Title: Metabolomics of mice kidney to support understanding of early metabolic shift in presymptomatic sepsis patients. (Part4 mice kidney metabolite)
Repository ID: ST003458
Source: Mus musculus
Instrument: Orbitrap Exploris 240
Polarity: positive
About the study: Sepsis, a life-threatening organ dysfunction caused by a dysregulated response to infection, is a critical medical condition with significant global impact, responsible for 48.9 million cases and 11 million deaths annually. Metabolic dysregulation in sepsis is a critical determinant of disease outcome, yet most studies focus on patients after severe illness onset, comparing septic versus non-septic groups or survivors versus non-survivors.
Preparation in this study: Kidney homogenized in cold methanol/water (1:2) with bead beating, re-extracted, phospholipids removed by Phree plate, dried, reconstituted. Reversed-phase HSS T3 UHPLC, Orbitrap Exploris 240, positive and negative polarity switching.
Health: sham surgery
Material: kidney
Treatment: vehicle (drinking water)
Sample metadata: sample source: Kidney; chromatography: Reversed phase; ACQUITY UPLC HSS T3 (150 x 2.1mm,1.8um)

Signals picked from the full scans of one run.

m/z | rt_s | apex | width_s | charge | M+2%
253.118 | 364 | 1.4e7 | 3 | 1 | -
822.736 | 364 | 8.1e6 | 3 | 3 | -
295.165 | 364 | 6.6e6 | 3 | 1 | -
469.277 | 365 | 9.2e6 | 3 | 1 | -
500.259 | 365 | 2.4e7 | 3 | 2 | -
280.129 | 365 | 5.2e6 | 3 | 1 | -
350.217 | 366 | 4.3e6 | 3 | 2 | -
231.170 | 367 | 4.4e7 | 5 | 1 | 1
332.218 | 367 | 2.1e7 | 3 | 1 | 2
274.213 | 367 | 1.2e7 | 3 | 1 | -
290.171 | 368 | 1.2e7 | 3 | 1 | -
348.177 | 368 | 7.7e6 | 3 | 1 | -
263.142 | 368 | 6.0e6 | 3 | - | -
312.153 | 368 | 4.6e6 | 3 | 1 | -
188.071 | 369 | 2.6e7 | 3 | 1 | -
205.097 | 369 | 1.5e7 | 3 | 1 | -
302.219 | 370 | 4.4e7 | 3 | 1 | -
316.212 | 370 | 2.1e7 | 3 | 1 | -
527.780 | 370 | 6.1e6 | 3 | 2 | -
229.155 | 370 | 5.3e6 | 11 | 1 | -
827.407 | 371 | 5.2e6 | 3 | 3 | -
267.134 | 372 | 5.6e7 | 3 | 1 | 1
237.123 | 372 | 1.1e7 | 3 | 1 | -
421.764 | 372 | 8.6e6 | 3 | 2 | -
289.116 | 372 | 7.0e6 | 3 | 1 | -
473.761 | 372 | 5.1e6 | 3 | 2 | -
693.832 | 373 | 1.3e7 | 3 | 2 | -
569.312 | 373 | 1.2e7 | 3 | 2 | -
462.890 | 373 | 1.0e7 | 3 | 3 | -
146.118 | 373 | 9.7e6 | 3 | 1 | -
155.154 | 373 | 5.3e6 | 4 | 1 | -
86.096 | 373 | 4.2e6 | 3 | - | -
283.175 | 373 | 4.2e6 | 3 | 1 | -
300.200 | 373 | 5.1e6 | 3 | 2 | -
246.170 | 373 | 5.0e6 | 3 | 1 | -
261.127 | 375 | 5.1e6 | 3 | - | -
217.155 | 376 | 1.7e7 | 3 | 1 | -
523.293 | 376 | 7.7e6 | 3 | 2 | -
378.248 | 377 | 8.0e6 | 3 | 2 | -
500.585 | 378 | 6.5e6 | 3 | 3 | -
750.374 | 378 | 4.0e6 | 3 | 2 | -
520.964 | 379 | 1.5e7 | 3 | 3 | -
780.942 | 379 | 5.7e6 | 3 | 2 | -
231.170 | 379 | 1.3e8 | 3 | 1 | 1
368.229 | 379 | 2.5e7 | 3 | 1 | 2
461.334 | 379 | 1.7e7 | 3 | 1 | -
217.155 | 379 | 1.3e7 | 3 | 1 | -
483.316 | 379 | 7.2e6 | 3 | - | -
253.152 | 379 | 7.0e6 | 3 | 1 | -
380.218 | 380 | 1.1e7 | 3 | 1 | -
460.313 | 380 | 5.8e6 | 3 | 1 | -
237.123 | 381 | 6.0e6 | 3 | - | -
456.743 | 382 | 1.2e7 | 3 | 2 | -
114.091 | 382 | 5.5e6 | 3 | 1 | -
344.228 | 382 | 5.1e6 | 3 | - | -
265.155 | 383 | 5.5e6 | 3 | 1 | -
634.315 | 384 | 3.7e7 | 3 | 3 | -
476.239 | 384 | 7.2e6 | 3 | - | -
475.988 | 384 | 7.0e6 | 3 | 2 | -
950.969 | 384 | 4.3e6 | 3 | 2 | -
180.102 | 385 | 1.8e7 | 3 | 1 | -
687.335 | 385 | 5.3e6 | 3 | 2 | -
490.287 | 385 | 7.4e6 | 3 | 1 | -
263.142 | 385 | 6.0e6 | 3 | - | -
512.270 | 385 | 4.8e6 | 3 | 1 | -
649.341 | 386 | 2.1e7 | 3 | 2 | -
672.010 | 387 | 2.3e7 | 3 | 3 | -
638.987 | 387 | 9.6e6 | 3 | 3 | -
474.329 | 387 | 8.0e6 | 3 | 1 | -
504.510 | 387 | 6.2e6 | 3 | - | -
504.259 | 387 | 5.7e6 | 3 | 2 | -
525.635 | 387 | 5.1e6 | 3 | 3 | -
780.947 | 387 | 4.8e6 | 3 | 2 | -
512.300 | 387 | 3.7e7 | 3 | 3 | -
767.947 | 387 | 2.3e7 | 3 | 2 | -
295.165 | 387 | 6.0e6 | 3 | 1 | -
234.133 | 388 | 1.1e8 | 3 | 1 | 1
256.116 | 388 | 1.9e7 | 3 | 1 | -
104.071 | 388 | 1.0e7 | 3 | - | -
795.110 | 388 | 6.2e6 | 3 | 3 | -
694.342 | 388 | 5.1e6 | 3 | 2 | -
245.186 | 389 | 1.5e7 | 3 | 1 | -
276.134 | 389 | 8.3e6 | 3 | 1 | -
388.254 | 389 | 7.2e6 | 3 | 1 | -
567.290 | 389 | 5.0e6 | 3 | 3 | -
450.761 | 389 | 4.6e6 | 3 | 2 | -
676.682 | 389 | 4.5e6 | 3 | 3 | -
430.261 | 390 | 4.2e6 | 3 | 2 | -
472.324 | 391 | 1.4e8 | 3 | 1 | 4
458.309 | 391 | 4.4e7 | 3 | 1 | 3
478.319 | 391 | 9.2e6 | 3 | 2 | -
263.142 | 391 | 6.9e6 | 3 | 1 | 5
616.330 | 391 | 7.2e6 | 3 | 1 | -
787.955 | 391 | 6.6e6 | 3 | 2 | -
265.155 | 392 | 2.7e7 | 3 | 1 | -
636.826 | 393 | 1.4e7 | 3 | 2 | -
681.674 | 393 | 6.3e6 | 3 | 3 | -
787.913 | 393 | 6.0e6 | 3 | 2 | -
738.716 | 394 | 1.6e7 | 3 | 3 | -
485.327 | 394 | 1.2e7 | 3 | 2 | -
554.539 | 394 | 8.4e6 | 3 | - | -
554.288 | 394 | 6.4e6 | 3 | 2 | -
231.170 | 395 | 2.9e7 | 3 | 1 | -
775.405 | 395 | 8.5e6 | 3 | 3 | -
251.139 | 395 | 6.3e6 | 3 | - | -
304.166 | 395 | 5.0e6 | 3 | - | -
656.349 | 395 | 2.2e7 | 3 | 2 | -
329.150 | 395 | 4.6e6 | 3 | - | -
245.186 | 396 | 4.9e7 | 3 | 1 | -
703.899 | 396 | 6.5e6 | 3 | 2 | -
267.168 | 396 | 4.1e6 | 3 | 1 | -
373.281 | 397 | 4.8e7 | 3 | 1 | 2
346.234 | 397 | 7.6e6 | 3 | 1 | -
549.783 | 397 | 7.2e6 | 3 | 2 | -
458.309 | 397 | 5.6e6 | 3 | 1 | -
939.138 | 397 | 4.2e6 | 3 | 3 | -
401.287 | 397 | 6.4e7 | 3 | 1 | 2
716.895 | 397 | 3.1e7 | 3 | 2 | -
848.767 | 397 | 2.5e7 | 3 | 3 | -
478.265 | 397 | 2.0e7 | 3 | 3 | -
637.078 | 397 | 1.3e7 | 3 | 2 | -
636.827 | 397 | 1.0e7 | 3 | 2 | -
704.857 | 397 | 5.6e6 | 3 | - | -
727.330 | 397 | 5.5e6 | 3 | 2 | -
853.438 | 398 | 2.0e7 | 3 | 3 | -
640.582 | 398 | 1.6e7 | 3 | 2 | -
640.331 | 398 | 1.3e7 | 3 | 2 | -
794.921 | 398 | 5.3e6 | 3 | 2 | -
233.150 | 398 | 4.2e6 | 3 | - | -
657.675 | 398 | 2.5e7 | 3 | 3 | -
194.081 | 398 | 6.2e6 | 3 | - | -
634.611 | 398 | 5.4e6 | 3 | 3 | -
662.347 | 399 | 1.0e7 | 3 | 3 | -
377.146 | 399 | 4.7e6 | 3 | - | -
675.387 | 399 | 4.2e6 | 3 | 3 | -
604.985 | 400 | 8.1e7 | 3 | 3 | -
906.974 | 400 | 1.1e7 | 3 | 2 | -
382.245 | 400 | 7.3e6 | 3 | - | -
483.762 | 400 | 5.4e6 | 3 | 2 | -
612.312 | 400 | 5.2e6 | 3 | 3 | -
238.099 | 400 | 5.7e6 | 3 | - | -
489.365 | 401 | 1.9e7 | 2 | - | -
430.244 | 401 | 1.1e7 | 3 | 1 | -
267.168 | 401 | 9.1e6 | 3 | 1 | -
524.783 | 401 | 6.4e6 | 3 | 2 | -
813.931 | 401 | 6.0e6 | 3 | 2 | -
582.810 | 402 | 1.7e8 | 3 | 1 | -
776.410 | 402 | 1.5e8 | 3 | 3 | -
582.560 | 402 | 1.2e8 | 3 | 2 | -
245.186 | 402 | 1.1e8 | 3 | 1 | 1
583.311 | 402 | 5.2e7 | 3 | - | -
217.155 | 402 | 9.1e6 | 3 | 1 | -
671.050 | 402 | 8.5e6 | 3 | 3 | -
783.737 | 402 | 8.3e6 | 3 | 3 | -
86.306 | 402 | 8.0e6 | 3 | - | -
609.657 | 402 | 6.9e6 | 3 | 3 | -
86.269 | 402 | 6.3e6 | 3 | - | -
588.305 | 402 | 6.0e6 | 3 | 2 | -
86.343 | 402 | 5.9e6 | 3 | - | -
86.096 | 402 | 5.1e6 | 3 | - | -
804.414 | 402 | 3.6e7 | 3 | 2 | -
804.664 | 402 | 3.2e7 | 3 | 1 | -
297.127 | 402 | 2.6e7 | 3 | 1 | -
804.163 | 402 | 2.0e7 | 3 | 1 | -
332.218 | 402 | 1.4e7 | 3 | - | -
643.733 | 402 | 1.0e7 | 3 | - | -
643.933 | 402 | 8.5e6 | 3 | - | -
596.039 | 402 | 5.9e6 | 3 | 2 | -
596.290 | 402 | 5.8e6 | 3 | 2 | -
588.055 | 402 | 5.8e6 | 3 | 2 | -
354.200 | 402 | 5.6e6 | 3 | - | -
644.134 | 402 | 5.4e6 | 3 | - | -
794.382 | 402 | 5.3e6 | 3 | 3 | -
643.532 | 402 | 5.2e6 | 3 | 1 | -
586.314 | 403 | 3.8e7 | 3 | 2 | -
781.082 | 403 | 3.2e7 | 3 | 3 | -
586.063 | 403 | 3.0e7 | 3 | 2 | -
696.169 | 403 | 5.3e6 | 3 | 2 | -
257.150 | 403 | 4.0e6 | 3 | - | -
407.266 | 404 | 6.2e6 | 3 | 1 | -
318.181 | 404 | 5.5e6 | 3 | - | -
492.318 | 404 | 5.0e6 | 3 | 1 | -
807.918 | 405 | 2.0e7 | 3 | 2 | -
646.536 | 405 | 1.7e7 | 3 | - | -
646.737 | 405 | 1.3e7 | 3 | - | -
807.667 | 405 | 1.1e7 | 3 | 2 | -
646.937 | 405 | 8.7e6 | 3 | - | -
646.336 | 405 | 8.4e6 | 3 | 1 | -
316.223 | 405 | 6.0e6 | 3 | 1 | -
647.138 | 405 | 4.1e6 | 3 | - | -
251.139 | 406 | 4.3e6 | 3 | - | -
606.315 | 406 | 2.8e7 | 3 | 2 | -
279.170 | 406 | 2.1e7 | 3 | 1 | -
362.208 | 406 | 5.0e6 | 3 | 1 | -
558.659 | 407 | 7.8e6 | 3 | 3 | -
733.128 | 407 | 6.5e6 | 3 | 1 | -
677.379 | 407 | 4.3e6 | 3 | 2 | -
732.877 | 407 | 4.3e6 | 3 | 2 | -
281.150 | 407 | 4.0e6 | 3 | - | -
764.411 | 408 | 7.0e6 | 3 | 2 | -
